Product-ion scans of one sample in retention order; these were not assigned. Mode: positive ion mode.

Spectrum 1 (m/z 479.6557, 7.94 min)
85.0638:77 89.0584:65 91.0539:88 93.0680:70 95.0840:74 99.0431:62 105.0692:100 107.0853:74 115.0552:62 119.0852:86 121.1014:70 128.0606:68 133.0872:72 133.0992:72 145.1006:66 149.0936:65 177.0916:65 207.0989:62

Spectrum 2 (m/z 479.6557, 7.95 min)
85.0638:80 89.0584:69 91.0539:100 95.0840:75 105.0692:80 107.0853:81 109.0627:62 115.0552:63 115.0738:63 119.0852:89 121.1014:62 123.0809:71 128.0606:70 131.0840:63 133.0872:61 133.0992:73 145.1006:88 159.1171:70

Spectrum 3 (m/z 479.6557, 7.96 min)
85.0638:70 89.0584:63 91.0539:80 93.0680:65 95.0840:70 99.0431:57 105.0692:100 107.0853:69 109.0627:60 115.0552:64 115.0738:67 119.0852:81 123.0809:59 128.0606:72 133.0872:64 133.0992:61 145.1006:60 159.1171:70

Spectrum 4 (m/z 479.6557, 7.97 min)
81.0704:61 85.0638:79 89.0584:72 91.0539:100 93.0680:63 95.0840:73 105.0692:89 107.0853:75 115.0552:67 119.0852:85 121.1014:66 128.0606:84 131.0840:62 133.0872:63 133.0992:68 145.1006:64 159.1171:66 161.0950:63

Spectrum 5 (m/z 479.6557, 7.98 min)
85.0638:90 89.0584:76 91.0539:100 93.0680:79 95.0840:91 105.0692:100 107.0853:79 115.0552:67 115.0738:73 119.0852:99 121.0634:64 121.1014:66 128.0606:74 131.0840:71 133.0992:78 145.1006:76 159.1171:74 161.0950:66

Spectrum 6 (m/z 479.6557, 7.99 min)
81.0704:52 85.0638:65 91.0539:100 93.0680:58 95.0840:66 105.0692:80 107.0853:71 115.0552:67 115.0738:52 119.0852:78 121.1014:57 128.0606:74 133.0872:57 133.0992:69 135.0815:51 145.1006:68 159.1171:55 161.0950:51

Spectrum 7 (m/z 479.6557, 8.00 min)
85.0638:70 91.0539:100 93.0680:61 95.0840:65 105.0692:89 107.0853:76 109.0627:57 115.0552:69 115.0738:60 119.0852:83 121.1014:57 123.0809:57 128.0606:72 131.0840:63 133.0872:58 133.0992:63 145.1006:75 159.1171:59

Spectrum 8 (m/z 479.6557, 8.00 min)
81.0704:66 85.0638:88 91.0539:92 93.0680:67 95.0840:68 105.0692:100 107.0853:77 109.0627:74 109.0988:66 115.0552:76 115.0738:65 119.0852:91 128.0606:79 131.0840:67 133.0872:75 133.0992:74 145.1006:87 159.1171:65

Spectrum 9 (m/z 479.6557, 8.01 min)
81.0704:71 85.0638:85 91.0539:100 93.0680:74 95.0840:77 101.0598:65 105.0692:97 107.0853:85 115.0552:71 115.0738:65 119.0852:86 121.1014:62 128.0606:74 133.0872:62 133.0992:67 145.1006:67 147.1155:62 159.1171:75

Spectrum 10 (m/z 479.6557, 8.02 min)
85.0638:66 91.0539:100 93.0680:53 95.0840:63 105.0692:89 107.0853:66 109.1024:53 115.0552:67 117.0896:55 119.0852:71 121.0634:53 121.1014:58 128.0606:79 131.0840:56 133.0992:59 145.1006:65 149.0979:54 159.1171:62

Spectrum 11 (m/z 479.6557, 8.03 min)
85.0638:89 91.0539:94 93.0680:75 95.0840:78 101.0598:74 105.0692:100 107.0853:85 109.0988:65 115.0552:73 117.0896:64 119.0852:89 123.0809:69 128.0606:77 131.0840:71 133.0992:76 145.1006:83 159.1171:76 161.0950:65

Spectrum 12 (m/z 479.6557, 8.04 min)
85.0638:66 91.0539:93 93.0680:72 95.0840:69 101.0598:79 105.0692:100 107.0853:83 115.0552:67 117.0896:61 119.0852:87 121.1014:58 128.0606:76 131.0840:68 133.0992:63 145.1006:79 159.1171:59 181.0624:63 463.2652:61

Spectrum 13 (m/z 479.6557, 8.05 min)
85.0638:77 91.0539:100 93.0680:83 95.0840:74 101.0598:93 105.0692:87 107.0853:80 115.0552:71 117.0896:88 119.0852:92 121.1014:74 128.0606:84 131.0840:71 133.0992:68 145.1006:72 181.0624:84 463.2652:91 477.2443:69

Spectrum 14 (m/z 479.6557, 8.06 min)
85.0638:67 91.0539:76 93.0680:74 95.0840:67 101.0598:88 105.0692:87 107.0853:82 115.0552:70 117.0896:93 119.0852:85 121.1014:62 128.0606:66 131.0840:62 133.0992:69 145.1006:70 181.0624:75 463.2652:100 477.2443:72

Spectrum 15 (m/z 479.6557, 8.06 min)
81.0704:45 85.0638:52 91.0539:59 95.0840:53 101.0598:67 105.0692:74 107.0853:56 115.0552:46 117.0896:81 119.0852:64 121.1014:47 128.0606:62 131.0681:51 131.0840:45 145.1006:63 181.0624:73 463.2652:100 477.2443:67

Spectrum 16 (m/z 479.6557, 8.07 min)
85.0638:42 89.0584:43 91.0539:47 95.0840:43 101.0598:59 105.0692:54 107.0853:51 117.0896:84 119.0852:55 128.0606:47 131.0681:45 133.0872:42 133.0992:45 145.1006:47 159.1171:44 181.0624:54 463.2652:100 477.2443:59

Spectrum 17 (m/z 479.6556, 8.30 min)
81.0704:43 85.0638:51 91.0538:56 93.0680:47 95.0840:43 105.0692:63 107.0852:44 115.0738:73 117.0896:86 119.0852:51 128.0606:47 133.0872:47 133.0992:58 145.1006:49 165.0699:54 201.0469:87 207.0939:47 463.2652:100

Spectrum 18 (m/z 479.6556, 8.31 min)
85.0638:73 91.0538:72 93.0680:53 95.0840:54 105.0692:69 107.0852:65 115.0738:86 117.0896:92 119.0852:66 121.1014:53 128.0606:57 133.0872:53 133.0992:60 145.1006:62 165.0699:56 201.0469:61 207.0939:76 463.2652:100

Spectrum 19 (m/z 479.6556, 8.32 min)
85.0638:78 91.0538:85 95.0840:67 99.0431:61 105.0692:75 107.0852:78 109.1024:60 115.0738:100 117.0896:91 119.0852:76 121.1014:64 128.0606:67 133.0992:65 145.1006:70 159.1171:67 207.0939:100 219.1750:61 463.2652:94

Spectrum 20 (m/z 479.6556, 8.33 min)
85.0638:75 89.0584:54 91.0538:77 93.0680:62 95.0840:56 105.0692:78 107.0852:67 115.0552:59 115.0738:90 117.0896:64 119.0852:67 121.0634:60 121.1014:54 128.0606:71 133.0992:55 145.1006:55 207.0939:100 463.2652:63

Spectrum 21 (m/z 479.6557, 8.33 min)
81.0704:59 85.0638:90 91.0538:85 95.0840:76 105.0692:80 107.0852:67 109.1024:60 115.0738:84 117.0896:73 119.0852:73 128.0606:78 133.0872:64 133.0992:75 145.1006:67 159.1171:60 207.0939:100 219.1750:62 463.2652:55

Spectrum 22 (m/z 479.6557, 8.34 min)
85.0638:100 91.0538:79 93.0680:56 95.0840:66 105.0692:72 107.0852:66 109.0988:51 115.0552:59 115.0738:67 117.0896:74 119.0852:77 121.1014:54 128.0606:61 133.0872:64 133.0992:66 145.1006:60 159.1171:51 207.0939:76

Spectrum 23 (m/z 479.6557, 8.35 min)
78.0811:64 85.0638:100 91.0538:62 93.0680:41 95.0840:53 105.0692:59 107.0852:54 109.1024:45 115.0738:48 117.0896:46 119.0852:51 121.1014:45 128.0606:48 133.0872:49 133.0992:51 145.1006:43 159.1171:41 207.0939:38

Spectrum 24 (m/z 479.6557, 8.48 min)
78.0811:86 85.0638:72 91.0539:69 93.0680:50 95.0840:65 105.0692:60 107.0853:64 115.0552:51 115.0738:67 117.0896:100 119.0852:52 121.1014:50 128.0606:57 133.0872:72 133.0992:58 145.1006:55 384.2014:55 461.2501:59

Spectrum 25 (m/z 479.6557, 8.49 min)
78.0811:67 81.0704:63 85.0638:67 91.0539:84 95.0840:79 105.0692:85 107.0853:73 109.1024:66 115.0738:87 117.0896:100 119.0852:70 121.1014:73 128.0606:65 133.0872:90 133.0992:81 145.1006:69 384.2014:85 461.2501:66

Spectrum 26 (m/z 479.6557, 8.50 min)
85.0638:70 91.0539:76 93.0680:60 95.0840:61 105.0692:87 107.0853:74 115.0552:63 115.0738:85 117.0896:99 119.0852:73 128.0606:73 131.0681:59 131.0840:58 133.0872:90 133.0992:80 145.1006:59 384.2014:100 461.2501:65

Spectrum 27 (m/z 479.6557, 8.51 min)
81.0704:58 85.0638:70 91.0539:100 93.0680:70 95.0840:71 105.0692:85 107.0853:72 115.0552:73 115.0738:92 117.0896:93 119.0852:77 121.1014:70 128.0606:71 133.0872:78 133.0992:73 145.1006:67 159.1171:63 384.2014:99

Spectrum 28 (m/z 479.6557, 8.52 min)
85.0638:83 91.0539:87 93.0680:71 95.0840:87 105.0692:90 107.0853:81 115.0552:77 115.0738:100 117.0896:89 119.0852:83 121.1014:67 128.0606:82 133.0872:95 133.0992:78 145.1006:62 159.1171:68 384.2014:91 461.2501:65

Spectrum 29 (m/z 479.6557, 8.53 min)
85.0638:70 91.0539:98 95.0840:95 105.0692:98 107.0853:83 115.0552:73 115.0738:100 117.0896:83 119.0852:88 121.1014:75 128.0606:89 131.0681:78 131.0840:71 133.0872:86 133.0992:77 145.1006:82 159.1171:73 384.2014:72

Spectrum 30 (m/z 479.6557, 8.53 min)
89.0584:73 91.0539:100 93.0680:66 95.0840:74 105.0692:85 107.0853:79 109.1024:61 115.0552:68 115.0738:95 117.0896:78 119.0852:66 121.1014:70 128.0606:78 131.0681:59 133.0872:72 133.0992:66 145.1006:76 159.1171:63

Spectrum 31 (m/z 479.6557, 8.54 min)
81.0704:65 85.0638:66 89.0584:84 91.0539:93 93.0680:70 95.0840:100 105.0692:88 107.0853:85 115.0552:66 115.0738:97 117.0896:72 119.0852:79 121.1014:63 128.0606:91 133.0872:76 133.0992:88 145.1006:68 159.1171:71

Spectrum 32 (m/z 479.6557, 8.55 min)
81.0704:65 85.0638:65 89.0584:94 91.0539:90 93.0680:71 95.0840:76 105.0692:77 107.0853:78 115.0552:65 115.0738:100 117.0896:59 119.0852:63 121.1014:57 128.0606:56 133.0872:74 133.0992:80 145.1006:59 159.1171:60

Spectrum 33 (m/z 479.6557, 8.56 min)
69.0701:61 81.0704:58 85.0638:74 89.0584:77 91.0539:100 93.0680:60 95.0840:75 105.0692:72 107.0853:83 115.0552:62 115.0738:90 119.0852:67 121.1014:62 128.0606:63 131.0840:56 133.0872:86 133.0992:55 145.1006:55

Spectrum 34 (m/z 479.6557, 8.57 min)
81.0704:81 85.0638:69 89.0584:92 91.0539:92 93.0680:67 95.0840:100 105.0692:92 107.0853:94 109.1024:66 115.0552:74 115.0738:97 117.0896:80 119.0852:75 121.1014:76 128.0606:78 133.0872:84 133.0992:75 145.1006:73

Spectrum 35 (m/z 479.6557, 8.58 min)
85.0638:75 89.0584:81 91.0539:100 93.0680:75 95.0840:98 105.0692:98 107.0853:75 115.0552:67 115.0738:95 117.0896:72 119.0852:70 121.1014:74 125.0957:66 128.0606:77 133.0872:72 133.0992:77 145.1006:76 271.0605:85

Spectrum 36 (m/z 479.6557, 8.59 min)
81.0704:44 85.0638:44 91.0539:55 93.0680:41 95.0840:54 105.0692:53 107.0853:43 109.0988:40 115.0552:43 115.0738:59 119.0852:45 121.1014:46 128.0606:49 133.0872:44 133.0992:44 145.1006:40 159.1171:41 271.0605:100

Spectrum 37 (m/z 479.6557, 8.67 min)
81.0704:50 85.0638:49 91.0539:82 93.0680:53 95.0840:62 105.0692:68 107.0853:78 109.1024:55 115.0552:50 119.0852:66 121.1014:62 125.0957:52 128.0606:61 133.0992:55 145.1006:57 238.2135:60 271.0605:100 331.2165:65

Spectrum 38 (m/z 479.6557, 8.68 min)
85.0638:60 89.0584:59 91.0539:91 93.0680:61 95.0840:77 105.0692:89 107.0853:97 109.1024:60 119.0852:86 121.1014:58 123.0809:59 125.0957:70 128.0606:71 133.0992:58 145.1006:80 238.2188:88 271.0605:68 331.2165:100

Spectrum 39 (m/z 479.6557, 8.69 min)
85.0638:58 91.0539:91 93.0680:67 95.0840:71 105.0692:89 107.0853:80 109.1024:55 115.0552:61 119.0852:80 121.1014:66 125.0957:57 128.0606:74 133.0992:71 145.1006:77 149.0936:53 159.1171:62 238.2188:99 331.2165:100

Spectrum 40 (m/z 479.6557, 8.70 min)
81.0704:53 85.0638:55 91.0539:74 95.0840:58 99.0431:47 105.0692:62 107.0853:81 109.1024:51 115.0552:55 119.0852:64 121.1014:61 125.0957:54 128.0606:67 133.0992:50 145.1006:51 159.1171:51 238.2188:67 331.2165:100

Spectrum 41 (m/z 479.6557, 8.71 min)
81.0704:52 85.0638:56 91.0539:74 93.0680:54 95.0840:55 105.0692:81 107.0853:76 115.0552:54 119.0852:59 121.1014:55 125.0957:53 128.0606:55 131.0840:48 133.0992:53 145.1006:64 222.0928:70 238.2188:71 331.2165:100

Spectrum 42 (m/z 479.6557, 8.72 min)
81.0704:43 91.0539:68 93.0680:43 95.0840:54 105.0692:61 107.0853:59 109.0627:43 119.0852:59 121.1014:49 123.0809:43 125.0957:51 128.0606:49 133.0992:50 145.1006:58 159.1171:54 222.0928:87 238.2188:42 331.2165:100

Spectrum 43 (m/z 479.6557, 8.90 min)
69.0701:59 81.0704:51 85.0638:74 91.0539:79 93.0680:47 95.0840:60 105.0692:57 107.0853:63 109.0988:47 115.0552:47 115.0738:53 119.0852:63 121.1014:55 128.0606:58 133.0992:53 144.1024:78 145.1006:47 331.2165:100

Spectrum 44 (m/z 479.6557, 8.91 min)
85.0638:72 91.0539:79 93.0680:55 95.0840:73 105.0692:71 107.0853:67 109.1024:55 115.0552:66 115.0738:60 119.0852:69 121.1014:58 123.0809:52 128.0606:63 133.0992:55 144.1024:54 145.1006:63 159.1171:59 331.2165:100

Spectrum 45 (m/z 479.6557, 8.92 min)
81.0704:56 85.0638:91 91.0539:100 93.0680:53 95.0840:72 105.0692:78 107.0853:77 109.0988:57 115.0738:79 119.0852:76 121.1014:60 123.0809:53 125.0957:54 128.0606:67 133.0992:58 145.1006:54 159.1171:58 331.2165:77

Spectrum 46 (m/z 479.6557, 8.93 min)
81.0704:69 85.0638:98 91.0539:100 93.0680:63 95.0840:76 105.0692:84 107.0853:76 109.1024:68 115.0552:67 115.0738:95 119.0852:78 121.0634:58 121.1014:81 128.0606:85 133.0992:76 145.1006:78 159.1171:68 331.2165:82

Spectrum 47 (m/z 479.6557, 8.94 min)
81.0704:61 85.0638:80 91.0539:100 93.0680:66 95.0840:83 105.0692:81 107.0853:66 109.1024:61 115.0552:58 115.0738:87 119.0852:71 121.1014:58 128.0606:58 131.0840:60 133.0992:65 145.1006:71 149.0936:55 331.2165:61

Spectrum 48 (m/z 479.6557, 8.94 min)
69.0701:47 85.0638:69 91.0539:100 93.0680:52 95.0840:76 105.0692:64 107.0853:67 109.1024:56 115.0552:55 115.0738:77 119.0852:57 121.1014:49 128.0606:59 133.0992:62 145.1006:47 147.1155:52 159.1171:50 331.2165:51

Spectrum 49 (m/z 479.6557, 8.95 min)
85.0638:84 91.0539:100 93.0680:74 95.0840:86 105.0692:83 107.0853:89 115.0552:76 115.0738:98 119.0852:79 121.1014:70 125.0957:63 128.0606:76 133.0992:70 137.0947:62 145.1006:68 147.1155:67 159.1171:70 186.0808:72

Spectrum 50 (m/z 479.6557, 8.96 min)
81.0704:66 85.0638:94 89.0584:67 91.0539:97 93.0680:68 95.0840:80 105.0692:74 107.0853:74 109.1024:62 115.0738:92 119.0852:70 121.0634:57 121.1014:82 128.0606:79 133.0992:69 145.1006:70 186.0808:100 455.2903:58

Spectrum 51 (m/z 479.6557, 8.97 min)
81.0704:58 85.0638:78 91.0539:81 93.0680:57 95.0840:70 105.0692:79 107.0853:62 115.0738:84 119.0852:73 121.0634:56 121.1014:66 125.0957:60 128.0606:64 133.0992:69 145.1006:67 159.1171:56 186.0808:100 455.2903:89

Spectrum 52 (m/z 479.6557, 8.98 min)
85.0638:56 89.0584:52 91.0539:71 95.0840:53 105.0692:75 107.0853:60 109.1024:49 115.0552:45 115.0738:75 119.0852:74 121.1014:53 128.0606:57 133.0992:50 145.1006:58 159.1171:44 165.0921:57 186.0808:100 455.2903:80

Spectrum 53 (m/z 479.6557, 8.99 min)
85.0638:46 89.0584:56 91.0539:63 93.0680:48 95.0840:64 105.0692:51 107.0853:61 115.0552:44 115.0738:51 119.0852:45 121.1014:48 128.0606:48 133.0872:52 133.0992:47 145.1006:59 165.0921:48 186.0808:100 455.2903:92

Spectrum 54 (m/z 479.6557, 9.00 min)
81.0704:49 85.0638:48 89.0584:66 91.0539:68 95.0840:56 105.0692:63 107.0853:65 109.1024:47 115.0552:47 115.0738:50 119.0852:60 121.1014:50 128.0606:53 133.0992:44 159.1171:50 186.0808:88 361.0913:57 455.2903:100

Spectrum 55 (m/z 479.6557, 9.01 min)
85.0638:51 89.0584:56 91.0539:59 93.0680:44 95.0840:52 105.0692:50 107.0853:46 115.0738:44 119.0852:46 121.1014:50 128.0606:46 133.0872:49 133.0992:44 145.1006:43 165.0921:42 186.0808:56 361.0913:100 455.2903:93

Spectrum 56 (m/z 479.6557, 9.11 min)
81.0704:46 85.0638:100 91.0539:74 93.0680:52 95.0840:65 99.0809:47 105.0692:63 107.0853:62 109.1024:47 115.0552:51 117.0896:53 119.0852:59 121.1014:53 128.0606:48 131.0681:50 133.0992:51 145.1006:55 361.0913:50

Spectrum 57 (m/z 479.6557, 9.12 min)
81.0704:58 85.0638:100 91.0539:98 93.0680:74 95.0840:80 105.0692:82 107.0853:71 109.1024:63 115.0552:70 117.0896:66 119.0852:80 121.1014:73 128.0606:66 131.0681:68 131.0840:65 133.0992:68 145.1006:66 147.1155:59

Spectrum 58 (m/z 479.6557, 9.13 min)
81.0704:56 85.0638:100 91.0539:83 93.0680:53 95.0840:58 99.0809:58 105.0692:76 107.0853:69 109.1024:55 117.0896:73 119.0852:65 121.1014:58 128.0606:57 131.0681:65 131.0840:56 133.0992:53 145.1006:67 159.1171:55

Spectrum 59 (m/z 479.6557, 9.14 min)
81.0704:67 85.0638:96 91.0539:100 95.0840:80 99.0809:72 105.0692:93 107.0853:73 109.1024:69 115.0552:76 117.0896:96 119.0852:76 121.0634:64 121.1014:73 128.0606:91 131.0681:78 131.0840:68 133.0992:88 145.1006:71

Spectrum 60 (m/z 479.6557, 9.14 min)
85.0638:77 91.0539:76 93.0680:65 95.0840:80 99.0809:57 105.0692:79 107.0853:58 115.0552:53 117.0896:100 119.0852:75 121.1014:55 128.0606:72 131.0681:77 131.0840:54 133.0992:57 145.1006:65 159.1171:53 175.1319:56

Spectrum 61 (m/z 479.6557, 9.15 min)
81.0704:48 85.0638:70 91.0539:69 93.0680:52 95.0840:56 99.0809:53 105.0692:67 107.0853:53 109.0988:55 115.0552:57 117.0896:100 119.0852:51 121.1014:54 128.0606:54 131.0681:77 133.0992:63 145.1006:61 175.1319:53

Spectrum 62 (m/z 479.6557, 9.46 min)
69.0701:44 81.0704:47 85.0638:57 91.0539:61 93.0680:49 95.0840:88 105.0692:66 107.0853:68 109.1024:54 115.0552:44 119.0852:63 121.1014:46 128.0606:59 131.0840:43 133.0992:50 145.1006:53 147.1155:48 240.2301:100

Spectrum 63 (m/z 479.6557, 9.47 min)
85.0638:70 91.0539:77 93.0680:72 95.0840:89 105.0692:76 107.0853:63 109.1024:62 115.0552:63 117.0896:64 119.0852:76 121.1014:63 125.0957:63 128.0606:67 131.0840:63 133.0992:81 145.1006:73 147.1155:62 240.2301:100

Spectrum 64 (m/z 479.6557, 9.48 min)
81.0704:63 85.0638:89 91.0539:95 93.0680:75 95.0840:100 105.0692:84 107.0853:71 115.0552:63 117.0896:60 119.0852:74 121.0634:65 121.1014:72 128.0606:67 131.0840:64 133.0992:76 145.1006:84 147.1155:72 240.2301:84

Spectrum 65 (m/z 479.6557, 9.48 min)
81.0704:77 85.0638:96 91.0539:100 93.0680:68 95.0840:94 105.0692:92 107.0853:94 109.1024:80 115.0552:79 117.0896:78 119.0852:78 121.1014:73 123.0809:67 128.0606:73 131.0840:66 133.0992:71 145.1006:78 240.2301:79

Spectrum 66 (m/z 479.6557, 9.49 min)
85.0638:88 91.0539:80 93.0680:62 95.0840:100 105.0692:75 107.0853:77 109.1024:73 115.0552:61 117.0896:63 119.0852:83 121.1014:66 123.0809:60 128.0606:64 133.0992:67 145.1006:75 149.0936:66 240.2301:73 279.0906:62

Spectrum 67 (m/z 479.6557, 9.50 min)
81.0704:66 85.0638:100 91.0539:81 93.0680:59 95.0840:69 105.0692:82 107.0853:66 109.1024:63 115.0552:62 117.0896:61 119.0852:64 121.1014:60 128.0606:60 131.0840:56 133.0992:63 145.1006:61 207.0939:63 279.0906:98

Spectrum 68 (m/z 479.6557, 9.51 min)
81.0704:50 85.0638:76 91.0539:54 93.0680:40 95.0840:57 105.0692:62 107.0853:51 109.1024:50 115.0552:41 117.0896:41 119.0852:62 121.1014:52 128.0606:43 133.0992:50 145.1006:46 147.1155:43 207.0889:85 279.0906:100

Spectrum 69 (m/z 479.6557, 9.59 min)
81.0704:64 85.0638:74 91.0539:100 93.0680:64 95.0840:94 105.0692:76 107.0853:67 109.1024:73 115.0552:73 117.0896:81 119.0852:84 121.1014:83 128.0606:63 133.0992:70 145.1006:70 159.1171:66 207.0889:87 279.0906:61

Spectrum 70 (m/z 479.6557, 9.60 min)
81.0704:70 85.0638:73 91.0539:100 93.0680:71 95.0840:83 105.0692:72 107.0853:78 109.1024:80 115.0552:66 115.0738:56 117.0896:97 119.0852:78 121.1014:69 128.0606:72 133.0992:63 145.1006:65 159.1171:53 331.2166:52

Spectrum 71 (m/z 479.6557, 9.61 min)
81.0704:70 85.0638:76 91.0539:100 93.0680:63 95.0840:98 105.0692:75 107.0853:77 109.1024:66 115.0552:81 115.0738:56 117.0896:91 119.0852:78 121.1014:74 128.0606:61 133.0992:62 145.1006:61 147.1155:58 159.1171:56

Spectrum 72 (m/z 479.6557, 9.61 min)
81.0704:65 85.0638:54 91.0539:84 93.0680:55 95.0840:100 105.0692:63 107.0853:63 109.1024:66 115.0552:57 115.0738:52 117.0896:69 119.0852:59 121.1014:57 128.0606:53 131.0681:57 133.0992:58 145.1006:60 331.2166:58

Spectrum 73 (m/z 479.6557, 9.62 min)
81.0704:76 85.0638:84 91.0539:91 93.0680:64 95.0840:100 105.0692:74 107.0853:73 109.0988:72 115.0552:62 115.0738:66 117.0896:67 119.0852:72 121.1014:62 128.0606:59 131.0681:62 131.0840:56 133.0992:61 145.1006:62

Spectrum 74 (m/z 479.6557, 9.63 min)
69.0701:53 81.0704:60 85.0638:68 91.0539:73 93.0680:65 95.0840:100 105.0692:76 107.0853:63 109.1024:68 115.0552:53 115.0738:57 117.0896:62 119.0852:69 121.1014:62 128.0606:54 133.0992:63 145.1006:54 147.1155:54

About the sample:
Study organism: Water
This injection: material: river water passive sampler extract; method: in-house method, reversed-phase LC-HRMS
Repository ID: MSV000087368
